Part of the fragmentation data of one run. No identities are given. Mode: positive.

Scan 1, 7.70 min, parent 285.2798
85.1008 -> 167
99.0436 -> 135
101.0568 -> 154
103.0740 -> 252
115.0741 -> 227
117.0930 -> 139
123.0351 -> 123
125.0611 -> 139
125.0954 -> 164
130.0822 -> 110
131.0645 -> 123
153.0497 -> 183
158.0656 -> 120
165.0952 -> 123
167.1048 -> 107
169.0782 -> 148
181.0832 -> 180
181.1199 -> 129
187.1550 -> 117
197.0771 -> 205
209.9932 -> 107
219.0313 -> 107
231.1404 -> 151
263.8921 -> 107
266.9668 -> 120
269.1829 -> 120
283.1187 -> 148
285.2817 -> 999

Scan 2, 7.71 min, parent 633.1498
207.0334 -> 26
208.0356 -> 23
209.0311 -> 10
223.0684 -> 14
225.0434 -> 31
227.0420 -> 23
250.9679 -> 12
266.9989 -> 15
268.9962 -> 19
281.0558 -> 19
282.0517 -> 13
285.0056 -> 15
299.0632 -> 11
301.0616 -> 13
329.1547 -> 11
355.0693 -> 17
356.0712 -> 12
357.0676 -> 34
358.0721 -> 10
360.0399 -> 10
371.1098 -> 28
372.0958 -> 14
373.0994 -> 37
374.0926 -> 10
447.1194 -> 23
631.3099 -> 12
631.4405 -> 11
633.1505 -> 999

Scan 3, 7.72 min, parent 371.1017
91.0574 -> 184
95.0839 -> 46
149.0452 -> 90
178.9672 -> 138
180.9571 -> 50
205.0148 -> 75
207.0350 -> 111
209.0125 -> 61
222.9351 -> 51
248.9880 -> 50
250.9680 -> 163
251.9737 -> 54
265.0225 -> 113
266.9989 -> 375
268.0026 -> 62
268.9477 -> 46
268.9798 -> 222
278.9718 -> 61
281.0522 -> 132
282.0590 -> 66
283.0272 -> 88
285.0105 -> 740
286.0110 -> 118
287.0095 -> 98
299.0607 -> 271
355.0695 -> 999
356.0678 -> 160
357.0704 -> 110

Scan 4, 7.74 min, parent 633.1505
207.0322 -> 10
209.0316 -> 9
223.0656 -> 37
225.0443 -> 21
226.0439 -> 18
227.0383 -> 10
266.9987 -> 12
267.9970 -> 7
268.9970 -> 14
283.0444 -> 12
285.0099 -> 11
287.0106 -> 8
299.0605 -> 14
300.0614 -> 13
301.0600 -> 21
329.1580 -> 7
355.0673 -> 22
356.0669 -> 13
357.0674 -> 45
358.0736 -> 12
361.0280 -> 7
371.1025 -> 19
372.1021 -> 14
373.1016 -> 31
374.1000 -> 13
431.0944 -> 15
447.1200 -> 7
633.1498 -> 999

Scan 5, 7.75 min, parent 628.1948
149.0452 -> 252
191.0027 -> 188
207.0317 -> 506
208.0330 -> 103
209.0096 -> 135
223.0633 -> 772
225.0411 -> 525
227.0455 -> 123
248.9897 -> 142
250.9730 -> 99
265.0179 -> 132
267.0002 -> 244
267.9979 -> 122
268.9777 -> 98
269.0003 -> 123
281.0499 -> 303
285.0122 -> 415
287.0067 -> 101
297.0830 -> 205
299.0613 -> 493
355.0699 -> 840
356.0681 -> 292
357.0676 -> 140
371.1005 -> 999
372.1056 -> 380
373.0942 -> 140
429.0927 -> 206
445.1175 -> 278

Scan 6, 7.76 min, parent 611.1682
137.0573 -> 141
149.0456 -> 301
191.0008 -> 283
193.0839 -> 115
207.0304 -> 234
223.0611 -> 190
225.0464 -> 474
227.0392 -> 119
239.0936 -> 147
248.9854 -> 117
265.0231 -> 137
266.9985 -> 396
267.1185 -> 161
268.9785 -> 365
281.0489 -> 297
285.0150 -> 519
286.0103 -> 252
300.0623 -> 125
355.0694 -> 999
356.0725 -> 311
357.0641 -> 234
359.0418 -> 117
371.1009 -> 739
372.1088 -> 141
373.1022 -> 228
429.0962 -> 176
431.0842 -> 123
609.3567 -> 345

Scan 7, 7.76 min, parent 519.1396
91.0557 -> 241
123.0420 -> 169
147.0678 -> 615
149.0449 -> 999
150.0477 -> 162
167.0557 -> 927
168.0524 -> 159
169.0560 -> 125
211.0953 -> 138
221.0839 -> 164
239.0967 -> 133
248.9870 -> 249
255.1232 -> 118
265.0239 -> 191
281.0516 -> 384
299.0632 -> 591
300.0593 -> 290
301.0582 -> 348
326.9669 -> 241
344.9781 -> 755
345.9821 -> 246
359.0305 -> 338
373.1526 -> 109
415.0341 -> 364
416.0475 -> 140
417.0397 -> 111
517.3475 -> 142
517.3945 -> 314

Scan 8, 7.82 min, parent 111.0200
78.9992 -> 452
79.9963 -> 188
83.9968 -> 69
87.0018 -> 32
88.0042 -> 999
89.0010 -> 170
92.9896 -> 29
93.0039 -> 51
94.0068 -> 34
94.9429 -> 27
97.0095 -> 847
97.9558 -> 25
98.0048 -> 396
98.9616 -> 23
98.9964 -> 29
100.0126 -> 177
101.0095 -> 26
102.9941 -> 28
104.0143 -> 26
106.0139 -> 341
107.0156 -> 82
109.0175 -> 99
111.0200 -> 40

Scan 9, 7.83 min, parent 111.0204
78.9991 -> 286
79.9963 -> 104
80.9939 -> 27
83.9959 -> 123
84.9935 -> 25
86.9402 -> 15
87.0019 -> 38
88.0039 -> 984
89.0034 -> 169
90.0032 -> 21
93.0013 -> 79
97.0085 -> 999
98.0021 -> 135
99.0100 -> 27
99.1129 -> 20
100.0141 -> 229
101.0107 -> 131
101.9484 -> 27
106.0150 -> 314
107.0103 -> 118
109.0183 -> 70

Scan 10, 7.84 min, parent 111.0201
76.9300 -> 31
78.9992 -> 328
79.9970 -> 44
83.9949 -> 154
84.9939 -> 24
88.0036 -> 892
89.0021 -> 156
91.0085 -> 59
92.0041 -> 37
92.9995 -> 44
94.9740 -> 34
97.0089 -> 999
98.0035 -> 285
98.9977 -> 70
100.0151 -> 165
101.0123 -> 59
101.9498 -> 31
106.0142 -> 311
107.0119 -> 78
109.0226 -> 147

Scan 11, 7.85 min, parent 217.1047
116.0800 -> 108
163.9644 -> 92
217.1049 -> 999

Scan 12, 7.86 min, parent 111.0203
78.9994 -> 259
79.9969 -> 27
83.9978 -> 64
84.9443 -> 37
87.0035 -> 24
88.0046 -> 958
89.0026 -> 170
91.0066 -> 81
93.0719 -> 36
96.0084 -> 43
97.0098 -> 999
98.0063 -> 194
98.8527 -> 25
100.0134 -> 132
101.0101 -> 58
106.0153 -> 196
107.0117 -> 113
109.0192 -> 157
111.0183 -> 44

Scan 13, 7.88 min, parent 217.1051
82.9470 -> 100
117.9593 -> 42
119.0238 -> 85
121.1011 -> 127
125.1303 -> 80
134.0033 -> 92
137.0576 -> 57
151.9414 -> 52
168.0732 -> 97
191.9632 -> 45
203.0185 -> 105
217.1078 -> 999

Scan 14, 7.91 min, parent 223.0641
82.9450 -> 273
118.9992 -> 154
121.0998 -> 194
124.9797 -> 149
131.9473 -> 199
133.0641 -> 169
137.0929 -> 164
138.9764 -> 194
143.0807 -> 124
151.0248 -> 144
155.9801 -> 348
157.9815 -> 119
160.9512 -> 109
162.9747 -> 149
171.0145 -> 144
180.9755 -> 114
189.0185 -> 129
191.0003 -> 999
191.0847 -> 55
192.0026 -> 119
207.0334 -> 840
208.0334 -> 636
209.0101 -> 318
209.0350 -> 154
210.0060 -> 70
223.0621 -> 805

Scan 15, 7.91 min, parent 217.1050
137.0956 -> 81
156.9807 -> 123
165.0678 -> 114
171.9585 -> 130
217.1071 -> 999

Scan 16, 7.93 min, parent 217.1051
82.0775 -> 44
105.0651 -> 89
107.0869 -> 116
111.0783 -> 96
111.1152 -> 74
115.9695 -> 59
123.0418 -> 69
133.0752 -> 62
139.1476 -> 84
217.1057 -> 999

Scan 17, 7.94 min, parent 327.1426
93.0718 -> 402
95.0867 -> 463
97.0987 -> 350
99.0462 -> 391
109.0990 -> 381
111.0031 -> 391
120.0546 -> 371
123.0364 -> 422
137.0571 -> 999
145.0173 -> 453
149.0551 -> 381
151.1538 -> 515
153.0531 -> 371
154.1211 -> 433
179.0596 -> 371
181.0764 -> 422
197.0742 -> 546
223.8575 -> 330
224.0193 -> 340
224.1649 -> 340
237.1206 -> 433
253.1097 -> 484
261.8998 -> 947
268.1283 -> 360
279.8987 -> 350
307.1614 -> 381
325.1667 -> 865
327.1460 -> 443

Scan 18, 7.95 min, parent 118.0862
76.9318 -> 126
118.0857 -> 999

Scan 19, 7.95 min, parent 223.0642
83.9283 -> 85
122.1040 -> 94
126.0156 -> 88
129.9556 -> 41
133.0164 -> 135
149.0260 -> 97
149.1068 -> 106
151.0248 -> 135
153.9582 -> 160
156.9811 -> 113
159.9471 -> 106
169.9499 -> 88
174.0197 -> 75
177.9645 -> 63
190.9984 -> 216
192.9835 -> 78
200.9681 -> 207
207.0325 -> 999
208.0311 -> 75
209.0163 -> 272
210.0138 -> 88
223.0650 -> 341

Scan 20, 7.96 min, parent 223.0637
118.9970 -> 435
137.9648 -> 509
138.0238 -> 300
138.9679 -> 80
141.9382 -> 257
153.9592 -> 141
156.9805 -> 239
157.9832 -> 300
159.0877 -> 129
160.9535 -> 196
165.1062 -> 190
178.9636 -> 251
179.1107 -> 227
180.9449 -> 86
182.9627 -> 221
184.9169 -> 172
189.1648 -> 215
190.9985 -> 374
200.9754 -> 999
207.0312 -> 600
208.0336 -> 245
208.9620 -> 135
209.0085 -> 429
210.0109 -> 227
216.9775 -> 184
223.0636 -> 999

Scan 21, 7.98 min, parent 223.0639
96.9361 -> 500
107.0596 -> 237
109.1004 -> 254
113.9402 -> 212
123.1164 -> 313
130.9409 -> 483
135.0436 -> 203
137.9622 -> 440
138.9591 -> 220
155.9775 -> 330
170.9588 -> 237
178.9623 -> 245
179.0901 -> 288
191.0047 -> 999
191.9570 -> 144
193.0058 -> 745
195.1444 -> 279
197.9800 -> 271
200.9734 -> 737
203.0042 -> 203
205.1963 -> 347
207.0280 -> 813
207.1060 -> 237
208.0224 -> 195
209.0043 -> 669
210.0098 -> 508
211.0122 -> 491

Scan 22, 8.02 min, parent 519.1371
123.0460 -> 79
147.0680 -> 161
149.0456 -> 328
167.0557 -> 184
190.9998 -> 104
221.0792 -> 83
223.0591 -> 92
225.0406 -> 120
239.0963 -> 137
248.9888 -> 210
250.9844 -> 114
265.0223 -> 86
266.9977 -> 131
271.1106 -> 85
281.0513 -> 335
283.0330 -> 106
299.0607 -> 999
300.0614 -> 295
301.0601 -> 183
327.9662 -> 130
344.9748 -> 118
359.0213 -> 96
359.0452 -> 82
415.0364 -> 258
416.0332 -> 204
417.0383 -> 101
503.1065 -> 200
517.2708 -> 185

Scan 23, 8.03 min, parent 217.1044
80.9475 -> 134
100.0453 -> 105
116.0678 -> 102
137.9192 -> 66
174.9898 -> 55
198.1433 -> 63
199.1934 -> 89
217.1054 -> 999

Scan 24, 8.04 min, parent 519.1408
113.0606 -> 58
121.1002 -> 55
147.0659 -> 101
149.0458 -> 159
167.0515 -> 60
181.0859 -> 70
197.0816 -> 63
223.0643 -> 106
225.0506 -> 62
237.1108 -> 53
239.0922 -> 49
239.1142 -> 56
265.0212 -> 80
269.1291 -> 53
281.0504 -> 184
282.0474 -> 60
299.0623 -> 999
300.0652 -> 171
326.9665 -> 85
344.9740 -> 157
345.9834 -> 71
346.9561 -> 51
359.0233 -> 87
360.0316 -> 89
415.0340 -> 240
416.0410 -> 81
517.2552 -> 84
517.3892 -> 80

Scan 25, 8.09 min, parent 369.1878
95.0465 -> 165
123.0415 -> 596
123.0775 -> 147
126.0608 -> 192
130.0813 -> 160
135.0385 -> 179
139.1507 -> 151
155.0687 -> 156
165.0567 -> 147
173.1270 -> 151
177.0904 -> 275
178.9625 -> 225
179.0987 -> 151
184.1012 -> 151
197.1041 -> 211
224.1011 -> 165
235.0090 -> 165
237.1118 -> 238
239.0899 -> 160
250.9633 -> 160
285.0311 -> 280
355.0670 -> 220
355.1075 -> 183
356.0721 -> 261
367.1740 -> 582
367.2525 -> 344
367.3611 -> 183
369.1920 -> 999

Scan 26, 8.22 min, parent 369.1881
97.0630 -> 150
111.0049 -> 166
111.0411 -> 226
121.0626 -> 380
123.0404 -> 667
123.0697 -> 154
137.0653 -> 279
177.0894 -> 360
177.1752 -> 206
179.0669 -> 271
179.1107 -> 182
194.0518 -> 162
195.0957 -> 158
219.1335 -> 162
223.1395 -> 275
237.1432 -> 174
238.0884 -> 190
239.1285 -> 166
247.0276 -> 162
251.1321 -> 162
253.1163 -> 214
281.1696 -> 243
285.0121 -> 477
355.0733 -> 441
356.0669 -> 255
367.1682 -> 999
367.2077 -> 255
369.1911 -> 732

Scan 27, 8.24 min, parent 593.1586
147.0651 -> 368
149.0446 -> 957
150.0445 -> 148
167.0568 -> 454
221.0869 -> 537
223.0919 -> 138
225.0449 -> 157
239.0971 -> 999
240.0941 -> 140
281.0548 -> 302
285.0062 -> 295
299.0651 -> 430
300.0653 -> 239
309.3217 -> 160
310.3120 -> 651
326.9684 -> 194
327.3375 -> 279
355.0710 -> 758
356.0701 -> 141
384.9616 -> 157
400.9844 -> 298
415.0378 -> 314
416.0350 -> 152
418.9938 -> 622
419.9907 -> 207
489.0574 -> 228
490.0551 -> 160
591.2924 -> 157

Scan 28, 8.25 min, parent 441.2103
86.0977 -> 245
97.0624 -> 348
101.0642 -> 258
109.1053 -> 374
123.0423 -> 999
123.0841 -> 406
137.0662 -> 277
147.0973 -> 245
177.0930 -> 271
179.1035 -> 361
181.0859 -> 464
193.1238 -> 341
196.0666 -> 238
201.0217 -> 238
209.0806 -> 683
235.1331 -> 522
237.1140 -> 361
253.1383 -> 419
255.1229 -> 496
265.1455 -> 251
295.1549 -> 657
299.1092 -> 245
307.1458 -> 348
311.1454 -> 496
365.1231 -> 251
369.1510 -> 271
381.2313 -> 264
439.2248 -> 883

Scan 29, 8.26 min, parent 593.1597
147.0669 -> 253
149.0435 -> 458
155.1045 -> 177
167.0564 -> 548
169.0465 -> 253
209.0787 -> 222
221.0865 -> 543
225.0409 -> 196
239.0965 -> 487
285.0082 -> 165
295.1158 -> 194
299.0624 -> 777
309.3270 -> 451
310.3101 -> 999
311.3148 -> 558
326.9604 -> 307
327.3358 -> 385
355.0730 -> 369
356.0677 -> 194
384.9537 -> 208
400.9811 -> 305
415.0489 -> 217
416.0339 -> 347
418.9917 -> 513
419.9942 -> 300
489.0488 -> 378
590.4090 -> 170
591.2905 -> 331

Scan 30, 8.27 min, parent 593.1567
75.0432 -> 195
95.0836 -> 247
121.0640 -> 164
123.0424 -> 393
147.0647 -> 190
149.0434 -> 453
165.0526 -> 156
167.0562 -> 164
181.0847 -> 226
221.0833 -> 338
225.0413 -> 211
239.0971 -> 513
265.0147 -> 156
281.0530 -> 190
297.1316 -> 187
299.0599 -> 286
309.3318 -> 364
310.3116 -> 999
326.9665 -> 198
327.3324 -> 213
344.9763 -> 198
355.0688 -> 362
400.9833 -> 289
402.9660 -> 328
415.0364 -> 229
418.9956 -> 174
591.2983 -> 169
591.4960 -> 174

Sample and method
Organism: Eggerthella lenta
Mass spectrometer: maXis
Preparation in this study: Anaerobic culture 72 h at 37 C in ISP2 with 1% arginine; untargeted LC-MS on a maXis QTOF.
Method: maXis
Setting: anaerobic, 37 C
Strain: AB12n2
Time: 72 h
Medium: ISP2 with 1% arginine
Dataset: UCSF E lenta cultures of 30 isolates
